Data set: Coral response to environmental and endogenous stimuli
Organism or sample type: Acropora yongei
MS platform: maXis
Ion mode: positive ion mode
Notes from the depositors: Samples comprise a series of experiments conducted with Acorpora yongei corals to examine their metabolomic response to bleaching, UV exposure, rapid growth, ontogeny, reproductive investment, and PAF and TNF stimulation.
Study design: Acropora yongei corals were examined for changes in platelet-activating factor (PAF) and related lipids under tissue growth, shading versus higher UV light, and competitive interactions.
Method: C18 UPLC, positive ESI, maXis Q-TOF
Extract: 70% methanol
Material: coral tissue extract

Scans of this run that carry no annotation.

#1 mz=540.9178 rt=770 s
  539.3349 6
  493.5336 10
  473.4043 11
  471.3626 5
  422.0516 11
  355.2130 11
  335.9789 8
  310.9695 13
  299.2164 11
  271.0027 14
  249.9356 8
  226.9704 10
  215.0928 13
  201.9742 10
  200.9722 100
  199.0096 11
  158.9903 19
  135.0137 18
  132.9977 17
  132.0080 17
  129.9988 34
  123.0505 18

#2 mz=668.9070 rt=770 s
  651.9281 16
  634.9380 10
  599.9739 19
  587.0620 14
  566.9547 18
  564.4269 13
  531.8960 12
  521.2094 11
  520.9368 12
  502.8267 11
  499.0493 15
  498.9523 35
  472.9324 10
  465.3154 17
  465.2682 15
  464.9205 12
  446.9198 12
  440.4178 11
  431.9507 20
  430.9557 58
  404.9614 14
  401.9750 10
  399.3298 10
  397.2207 10
  394.9259 20
  363.9694 10
  362.9573 33
  353.2277 15
  310.3135 16
  294.9701 18
  260.9667 15
  247.1431 18
  243.9775 20
  226.9714 100
  190.9423 13
  158.9807 24

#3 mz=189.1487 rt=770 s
  174.1289 20
  172.1272 9
  161.1246 9
  160.1257 15
  159.1224 6
  159.1048 10
  158.0972 11
  151.1654 9
  149.1334 50
  148.1272 8
  146.1040 8
  145.0810 10
  136.1167 10
  135.1159 31
  134.1092 100
  130.0873 11
  108.9147 12
  108.0834 4
  107.0966 10
  93.0777 12

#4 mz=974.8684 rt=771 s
  906.9211 11
  774.8643 8
  772.9154 7
  744.9483 11
  736.8926 14
  702.9309 25
  686.9874 7
  636.9720 8
  634.9391 39
  626.9057 8
  624.9227 10
  587.5000 9
  580.4875 7
  568.9356 10
  567.9392 8
  566.9460 65
  499.9662 7
  498.9545 30
  437.9229 7
  437.2234 7
  432.9694 10
  430.9563 100
  428.9316 9
  420.9600 10
  401.0213 6
  381.1621 8
  362.9655 32
  353.1935 8
  352.9430 9
  294.9699 18
  271.0056 13
  243.1105 7
  228.9790 9
  226.9736 52
  189.0737 7
  158.9766 8

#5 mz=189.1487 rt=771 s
  187.1411 9
  174.1428 13
  173.1200 10
  171.0991 6
  162.1365 10
  159.1222 15
  150.1367 17
  149.1330 71
  148.8543 8
  148.1262 15
  146.1112 13
  136.1699 9
  135.1118 23
  134.1083 100
  133.1012 13
  119.0823 5
  91.0609 13

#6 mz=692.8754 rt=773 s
  676.4218 10
  662.8978 9
  660.4200 11
  638.8474 10
  626.3337 10
  625.2584 13
  544.8809 11
  544.8483 11
  540.9069 11
  490.8639 12
  474.9192 12
  472.9058 19
  431.9343 9
  425.1284 9
  422.8879 12
  420.8802 13
  404.9076 10
  362.9387 10
  352.8941 16
  336.9287 13
  311.2838 9
  298.9160 9
  295.1054 9
  293.2076 13
  286.9134 11
  284.9212 18
  283.9780 12
  271.9737 11
  266.9622 12
  226.9527 100
  218.9227 28
  216.9239 25
  200.9538 15
  197.9700 12
  158.9621 14
  135.0008 9

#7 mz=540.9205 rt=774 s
  539.4026 10
  538.3630 4
  512.8852 11
  499.4478 7
  492.3389 6
  473.3506 8
  473.2424 5
  455.2538 5
  398.9026 7
  293.1622 7
  273.0986 9
  271.0021 12
  265.9917 9
  243.9602 6
  231.0785 11
  226.9720 13
  201.0317 10
  200.9731 100
  199.9861 3
  199.8623 7
  197.9956 12
  169.0705 11
  158.9793 15
  151.0121 12
  135.0195 8
  133.0030 7
  132.9755 12
  130.0018 9

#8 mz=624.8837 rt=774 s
  622.4928 15
  622.0758 19
  616.0196 13
  570.8600 12
  502.9232 12
  493.3640 19
  472.9590 18
  466.2715 17
  434.9406 12
  413.3169 13
  397.1833 18
  385.2166 14
  366.9233 14
  357.1946 15
  354.9419 24
  341.3465 12
  337.9609 17
  336.9628 18
  306.9377 16
  294.9711 14
  285.9588 14
  284.9432 15
  271.9979 16
  271.0068 15
  265.1258 14
  227.9818 13
  226.9771 100
  221.0573 17
  218.9441 12
  217.9435 17
  216.9447 24
  200.9733 29
  194.1026 14
  161.0750 15
  158.9791 43
  135.0155 18

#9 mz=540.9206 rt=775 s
  504.8303 18
  503.4897 11
  499.3539 11
  392.1377 11
  367.2699 11
  336.9671 4
  301.2351 10
  271.0104 5
  266.9954 10
  242.9444 13
  234.1806 10
  227.9695 10
  226.9748 23
  205.0757 13
  201.0936 6
  200.9731 100
  198.0038 13
  174.9722 8
  158.9804 24
  135.0162 15
  129.9987 18
  90.9874 15

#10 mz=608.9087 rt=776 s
  606.4799 13
  583.2468 14
  582.9420 15
  574.8989 12
  564.5949 12
  540.9608 14
  472.9518 13
  446.9344 15
  430.9592 18
  406.9883 17
  406.9609 11
  404.9521 43
  401.9812 13
  379.9568 15
  366.9496 15
  362.9689 32
  359.9038 12
  349.2345 13
  338.1581 13
  336.9635 76
  294.9718 12
  271.0039 21
  268.9664 11
  266.9846 18
  265.9933 32
  253.1279 16
  251.1307 16
  243.9630 12
  226.9729 100
  216.9425 11
  203.0911 16
  203.0145 16
  201.9836 17
  200.9727 85
  158.9811 36
  90.9855 12

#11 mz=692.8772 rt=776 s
  690.2976 20
  518.9785 21
  488.9217 21
  487.1103 16
  474.9547 21
  464.4291 18
  442.9251 22
  435.9286 15
  423.9364 15
  421.9626 16
  421.1830 22
  414.9366 15
  412.8917 16
  404.9351 18
  368.1171 22
  366.9449 25
  362.9661 28
  354.9342 22
  352.9340 31
  336.9592 22
  288.0050 23
  285.9618 20
  284.9380 16
  243.9687 18
  242.9520 14
  230.2682 23
  227.9725 20
  226.9738 100
  218.9456 31
  218.1020 19
  216.9449 50
  203.0883 22
  200.9706 28
  173.0922 18
  158.9810 34
  90.9874 17

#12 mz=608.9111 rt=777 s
  607.2679 17
  606.3744 19
  605.4302 12
  576.3910 12
  568.4726 12
  521.1938 11
  502.8972 11
  480.8820 18
  472.8994 38
  469.9384 12
  452.8439 14
  437.1765 10
  431.9243 10
  430.9101 15
  427.9092 10
  411.2733 12
  404.9119 77
  404.8289 14
  402.9451 11
  401.9344 11
  367.1669 15
  362.9410 17
  344.9160 10
  338.9359 11
  337.9291 49
  336.9259 100
  324.1519 12
  311.9184 13
  294.9344 19
  270.9747 36
  268.9680 15
  266.9692 12
  265.9618 16
  226.9481 81
  225.9431 13
  200.9525 96

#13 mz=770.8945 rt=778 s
  702.8426 5
  656.4216 3
  642.9033 3
  628.6122 3
  608.8558 3
  554.2167 4
  499.9164 7
  498.8991 9
  454.3597 3
  447.9261 4
  441.9357 4
  432.8870 4
  431.9182 5
  430.9102 47
  429.6962 3
  420.8887 4
  413.2523 3
  379.2724 3
  366.0415 4
  364.9381 3
  363.9251 3
  362.9250 60
  360.8961 3
  319.1928 3
  296.9351 4
  295.9334 5
  294.9383 22
  265.9628 3
  227.9587 5
  226.9494 100
  223.0974 4
  216.9133 4
  200.9478 4
  185.0696 4
  174.9323 4
  158.9640 10

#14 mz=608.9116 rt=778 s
  606.4666 13
  582.8958 10
  498.9045 9
  498.8689 11
  474.9243 11
  473.8926 10
  472.9066 17
  470.8302 13
  447.1304 12
  446.9284 9
  430.9089 19
  405.9103 10
  404.9089 68
  401.9323 9
  366.8987 10
  362.9272 9
  353.9023 10
  353.0866 10
  339.1802 14
  338.9276 12
  337.9242 9
  336.9246 58
  333.9482 10
  333.8573 9
  295.1578 12
  294.9322 11
  268.9670 14
  268.9442 14
  266.9667 12
  265.9597 13
  227.9592 12
  226.9490 41
  200.9503 100
  174.9454 14
  162.0516 11
  158.9602 14

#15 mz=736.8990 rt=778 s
  734.6058 11
  702.8607 17
  665.5291 12
  664.0358 10
  651.8456 9
  641.1434 9
  638.8626 13
  634.8760 15
  608.8951 10
  583.8619 11
  567.9630 14
  567.8870 12
  566.8916 9
  532.8698 15
  530.8503 10
  522.8244 14
  498.8981 10
  497.2700 10
  468.9363 12
  465.2125 11
  451.1414 9
  447.0967 9
  430.9080 50
  396.9022 9
  379.0360 10
  362.9243 27
  336.9225 16
  328.9229 10
  294.9321 27
  270.9734 17
  243.9337 13
  227.9571 23
  226.9470 100
  176.9703 10
  158.9618 13
  135.0136 16

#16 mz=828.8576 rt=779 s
  808.7984 11
  770.8686 12
  703.8516 12
  702.8597 10
  692.8160 19
  634.8806 23
  627.8889 11
  627.8381 12
  626.8442 10
  625.8708 13
  625.0247 12
  624.8788 17
  624.8673 12
  624.8475 22
  621.4276 11
  566.8856 21
  558.8459 12
  557.8609 14
  556.8695 15
  553.8982 11
  540.8994 11
  531.4603 11
  515.8897 12
  487.2820 12
  469.9195 13
  430.9174 28
  421.9100 17
  420.8743 25
  393.2944 12
  381.2866 12
  362.9176 17
  279.1637 18
  227.9556 14
  226.9494 100
  158.9588 18
  135.0575 12

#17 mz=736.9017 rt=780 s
  735.2803 5
  734.4225 5
  702.8585 7
  692.3909 7
  634.8720 8
  578.8820 5
  578.5804 6
  566.8861 11
  538.8320 6
  532.9028 6
  530.8654 6
  488.8745 6
  474.9554 5
  472.8955 9
  465.2191 6
  463.8398 5
  462.8683 14
  448.9046 6
  446.8661 6
  432.9001 6
  430.9108 15
  405.2968 8
  404.9243 6
  397.8947 6
  362.9225 12
  354.9183 8
  352.8965 5
  345.1630 7
  336.9231 5
  333.9488 5
  329.2340 5
  265.9568 6
  228.9561 5
  227.9549 6
  226.9501 100
  158.9633 22

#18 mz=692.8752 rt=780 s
  691.1404 11
  690.1572 13
  689.9684 11
  626.8232 14
  549.0060 11
  540.8851 11
  502.8689 12
  498.9054 11
  488.8832 12
  487.0368 13
  476.8831 14
  473.8977 12
  431.9111 12
  406.8970 13
  404.9058 13
  369.1825 13
  366.9031 11
  362.9272 20
  355.9125 16
  353.0685 10
  352.8990 27
  340.9608 10
  336.9240 15
  324.9472 10
  311.9249 10
  293.2025 10
  284.9128 20
  276.9374 12
  238.9462 13
  227.9485 11
  226.9500 100
  218.9203 30
  216.9214 41
  200.9524 40
  158.9614 23
  135.0046 13

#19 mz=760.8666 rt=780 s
  746.8307 11
  736.8137 16
  626.8381 11
  626.8033 11
  625.8619 12
  602.7974 12
  566.8641 12
  544.8636 12
  515.8861 12
  498.9001 14
  472.9032 14
  434.8983 11
  430.9088 26
  429.1815 16
  422.8694 12
  421.9026 15
  420.8862 32
  406.9492 13
  404.8082 11
  362.9252 35
  354.8828 12
  353.9104 11
  352.8985 36
  311.9284 11
  296.1542 12
  294.9430 35
  284.9042 14
  282.9376 14
  270.9753 17
  243.9310 11
  226.9493 100
  218.9111 11
  217.9379 10
  158.9624 51
  135.0000 14
  90.9759 13

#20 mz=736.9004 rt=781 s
  707.5703 14
  706.8756 13
  694.8315 14
  667.5887 14
  666.8433 14
  596.9073 13
  566.8915 37
  557.1196 21
  531.8768 13
  514.8991 13
  505.8844 13
  499.9129 21
  498.9066 17
  486.1085 18
  462.8720 13
  430.9913 14
  430.9102 85
  426.1996 13
  423.8936 13
  404.9263 22
  396.8929 15
  395.8944 13
  394.8853 14
  381.9189 17
  381.3008 30
  380.9549 14
  378.3452 16
  362.9331 53
  329.1526 21
  294.9307 29
  286.8086 12
  244.9216 15
  242.9168 13
  229.9581 19
  226.9512 100
  135.0029 17

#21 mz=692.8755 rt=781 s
  691.1458 30
  690.1606 37
  666.8124 25
  615.8382 18
  612.8391 19
  598.8538 17
  498.9300 17
  488.8944 21
  473.9163 17
  436.9781 19
  430.9211 19
  425.8751 18
  422.8831 22
  404.9216 33
  362.9160 39
  357.1656 23
  353.7474 26
  352.8966 28
  336.9279 43
  326.8961 18
  322.1958 20
  309.9822 17
  305.2177 19
  284.9085 18
  270.9241 26
  252.9853 18
  242.9204 21
  228.9572 25
  227.9525 20
  226.9503 100
  226.8751 19
  218.9216 22
  216.9240 43
  200.9508 24
  160.9651 20
  158.9617 66

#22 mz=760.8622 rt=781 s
  750.8120 10
  728.7900 7
  644.8163 8
  639.8783 8
  608.8745 9
  555.3266 8
  540.8877 10
  492.9777 8
  489.9334 9
  487.9751 7
  472.8988 11
  430.9225 9
  425.1197 9
  422.8871 14
  421.9105 11
  420.8892 12
  405.1786 8
  404.9104 11
  362.9283 16
  360.1847 9
  354.8862 13
  352.8973 21
  312.0392 7
  294.9404 8
  285.9430 11
  284.9108 13
  270.9733 8
  242.9400 9
  226.9530 100
  218.9192 8
  216.9220 12
  203.0706 9
  200.9536 10
  158.9614 9
  123.0386 7
  97.0756 13

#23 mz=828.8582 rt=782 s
  825.9469 12
  825.5580 14
  813.8545 13
  706.8121 13
  676.8848 13
  661.4938 11
  625.9097 11
  609.7833 11
  608.9357 11
  566.8905 13
  540.8889 23
  529.4653 12
  507.3492 12
  507.0310 14
  502.4302 15
  490.8789 12
  477.0897 11
  473.9217 12
  445.9263 14
  430.9110 19
  429.8971 11
  420.8853 18
  404.9117 14
  362.9318 64
  360.9102 12
  352.8989 35
  336.9317 23
  294.9348 12
  286.8996 11
  269.9619 11
  259.0450 18
  254.8023 13
  226.9515 100
  218.9301 13
  200.9478 12
  153.0481 10

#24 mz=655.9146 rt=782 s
  608.8745 16
  599.5700 15
  590.5015 15
  588.5300 20
  546.8284 13
  542.8705 14
  519.2435 16
  501.3913 14
  498.8941 16
  476.1729 13
  472.8971 27
  453.1609 19
  433.9090 23
  411.8963 13
  406.9552 15
  404.9390 32
  404.9247 25
  401.9721 13
  385.1461 14
  378.9106 15
  362.9404 25
  362.9160 14
  354.8937 18
  337.9301 15
  334.9404 18
  313.0311 16
  311.9299 14
  294.9356 14
  228.9693 13
  228.9482 17
  226.9520 100
  223.0692 18
  216.9235 15
  200.9502 33
  158.9656 28
  135.0006 29

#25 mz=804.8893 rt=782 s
  770.8809 18
  770.8470 11
  702.8694 14
  666.8273 10
  634.8815 18
  619.4487 13
  582.8849 13
  566.8898 32
  558.8634 11
  547.8804 11
  540.8990 14
  532.8545 11
  531.0230 15
  530.8575 12
  505.3156 14
  500.9230 10
  498.9163 18
  489.8800 12
  464.8707 10
  462.8895 10
  447.2841 10
  433.9207 10
  431.9441 10
  430.9144 46
  396.9396 12
  394.8984 10
  378.9136 10
  363.9441 9
  362.9301 52
  326.8987 12
  310.9384 12
  295.0630 15
  294.9356 10
  226.9510 100
  197.9853 11
  158.9665 12

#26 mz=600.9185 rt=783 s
  598.8975 11
  598.2110 9
  570.8714 10
  566.9142 11
  566.8759 9
  560.4689 9
  499.9231 10
  472.9078 8
  434.9123 11
  432.9346 10
  432.8560 9
  430.9192 15
  420.8988 9
  394.8888 8
  393.2962 8
  379.1654 11
  363.9254 12
  362.9918 10
  362.9328 76
  336.9352 9
  328.8808 10
  326.9003 10
  294.9440 14
  271.9886 12
  270.9852 12
  262.9213 9
  260.0281 11
  259.9213 9
  242.9342 14
  241.1106 9
  234.8995 11
  226.9529 100
  203.1034 10
  200.9530 34
  158.9655 19
  150.1261 9

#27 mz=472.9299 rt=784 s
  471.3308 14
  470.4041 7
  469.9251 6
  438.2585 7
  414.0987 18
  374.1972 7
  362.1458 9
  343.1322 5
  311.3659 16
  311.1536 16
  310.9412 9
  288.2579 20
  280.8754 11
  270.9747 10
  230.0620 13
  226.9534 26
  216.9247 10
  200.9543 100
  191.0652 18
  182.9499 20
  165.0543 14
  158.9640 18
  150.1282 14
  135.0074 21
  106.9489 16

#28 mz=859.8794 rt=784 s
  793.1051 10
  744.8743 17
  744.8381 10
  726.7805 10
  725.7990 11
  704.1042 10
  678.9944 12
  676.8543 11
  651.8737 11
  609.8948 10
  608.8892 21
  583.8633 22
  566.9151 13
  507.6164 10
  498.8958 10
  473.9069 10
  472.9124 10
  471.2332 13
  469.9208 10
  462.9020 11
  447.8939 10
  439.0463 13
  430.9262 22
  420.8819 11
  362.9302 28
  352.9001 10
  336.9339 11
  299.9780 11
  265.9660 11
  228.9615 13
  227.9568 10
  226.9525 100
  216.9218 11
  174.9475 13
  158.9612 27
  134.9990 17

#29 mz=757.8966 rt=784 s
  744.8816 12
  744.8381 11
  734.8399 13
  692.9218 13
  692.1797 11
  690.1532 14
  676.8683 20
  647.5416 11
  608.8832 35
  540.9095 20
  500.9039 11
  488.8926 11
  472.9101 22
  464.9124 11
  453.8817 12
  431.9320 11
  430.9115 24
  420.8857 32
  418.8669 11
  404.9180 38
  396.2094 11
  362.9302 21
  352.9034 19
  347.9081 12
  336.9298 35
  326.9015 12
  294.9471 27
  270.9747 11
  265.1001 12
  226.9532 100
  200.9538 39
  197.0782 11
  159.9701 14
  158.9654 45
  135.0499 11
  90.9825 13

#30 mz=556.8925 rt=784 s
  554.3826 12
  553.2914 8
  543.9034 6
  499.4662 10
  491.1659 8
  490.3459 11
  468.3043 11
  439.1089 7
  430.9193 11
  421.2326 9
  405.2689 5
  388.8911 6
  366.8988 19
  352.9006 7
  348.0640 11
  339.0303 7
  336.9381 11
  313.1349 8
  298.9204 10
  291.8881 11
  270.9256 11
  252.9043 7
  230.9322 17
  228.9555 13
  227.9554 20
  226.9517 100
  218.9180 15
  216.9262 28
  211.0961 6
  205.1302 8
  200.9501 36
  183.0657 10
  162.9364 7
  158.9639 47
  140.9670 18
  107.9660 8

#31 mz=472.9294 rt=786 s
  471.3304 11
  471.2483 11
  471.1619 12
  442.2114 13
  406.2103 16
  403.1796 15
  370.8554 9
  310.9143 14
  307.2162 14
  273.0971 8
  248.0341 13
  242.9360 12
  226.9430 10
  216.9069 9
  202.9556 9
  201.9464 14
  200.9448 100
  193.0790 12
  181.9477 12
  175.9473 16
  174.9482 11
  174.9298 11
  159.9560 9
  158.9592 28
  152.0692 12
  136.1079 13
  134.9985 14

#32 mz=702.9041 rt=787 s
  430.8708 17
  362.8888 35
  294.9081 16
  227.9344 4
  226.9276 100
  158.9464 11

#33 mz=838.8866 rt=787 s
  770.7783 4
  702.8490 4
  702.7932 6
  634.8128 5
  566.8288 11
  498.8485 29
  431.8675 7
  430.8695 100
  363.8955 6
  362.8887 69
  294.9066 10
  226.9272 67
  158.9472 9

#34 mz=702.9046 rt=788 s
  498.8669 3
  431.8847 3
  430.8811 11
  362.9029 29
  294.9208 11
  227.9398 3
  226.9355 100
  158.9523 11

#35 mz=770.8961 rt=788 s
  566.8558 8
  498.8706 7
  431.8817 5
  430.8826 32
  363.9056 6
  362.9012 39
  294.9178 11
  226.9353 100
  158.9536 10

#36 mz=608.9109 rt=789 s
  378.8815 5
  336.9026 18
  294.9120 4
  265.9509 3
  253.0844 3
  251.1148 5
  242.9092 7
  226.9343 13
  200.9380 100
  158.9500 5

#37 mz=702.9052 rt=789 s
  498.9130 5
  431.9219 4
  430.9127 15
  363.9336 3
  362.9256 31
  294.9360 10
  228.9535 4
  227.9532 7
  226.9514 100
  158.9636 20

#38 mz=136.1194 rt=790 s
  134.0961 15
  123.0942 7
  122.9278 5
  122.0906 14
  121.9391 3
  121.0878 100
  120.8734 5
  120.0791 56
  119.0728 4
  118.0641 14
  108.0850 6
  107.0724 13
  106.0640 29
  105.0404 9
  103.0530 6
  94.0675 8
  91.0538 9

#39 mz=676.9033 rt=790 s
  675.2391 5
  582.8801 5
  537.2032 6
  526.8428 4
  514.8940 10
  498.9077 4
  446.9051 9
  430.9095 5
  430.8370 5
  421.8950 5
  404.9159 8
  402.8970 4
  379.9172 5
  378.9120 8
  362.9292 6
  351.3136 6
  337.9313 7
  337.0076 5
  336.9252 65
  310.8858 5
  306.8869 5
  272.9383 6
  270.9760 5
  268.9404 9
  244.9239 5
  243.9376 5
  242.9235 10
  227.9458 7
  226.9526 55
  201.9580 9
  201.0357 5
  200.9833 5
  200.9505 100
  174.9513 5
  158.9605 9
  90.9760 10

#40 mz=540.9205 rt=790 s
  539.2487 4
  538.7912 5
  538.2859 6
  514.8116 4
  506.8635 5
  453.8311 4
  424.8557 5
  378.9097 4
  372.8924 4
  352.8410 4
  350.8475 5
  334.8883 4
  310.9256 10
  308.8849 5
  306.8914 4
  288.9146 5
  272.0710 4
  271.9823 4
  268.9613 4
  262.9312 4
  242.9265 8
  238.9048 4
  233.1159 5
  226.9491 17
  212.9576 4
  202.9511 5
  201.9529 6
  200.9511 100
  190.9205 4
  174.9539 5
  158.9631 23
  135.0002 4
  133.9777 5
  132.9651 6
  129.9858 5
  124.0890 5
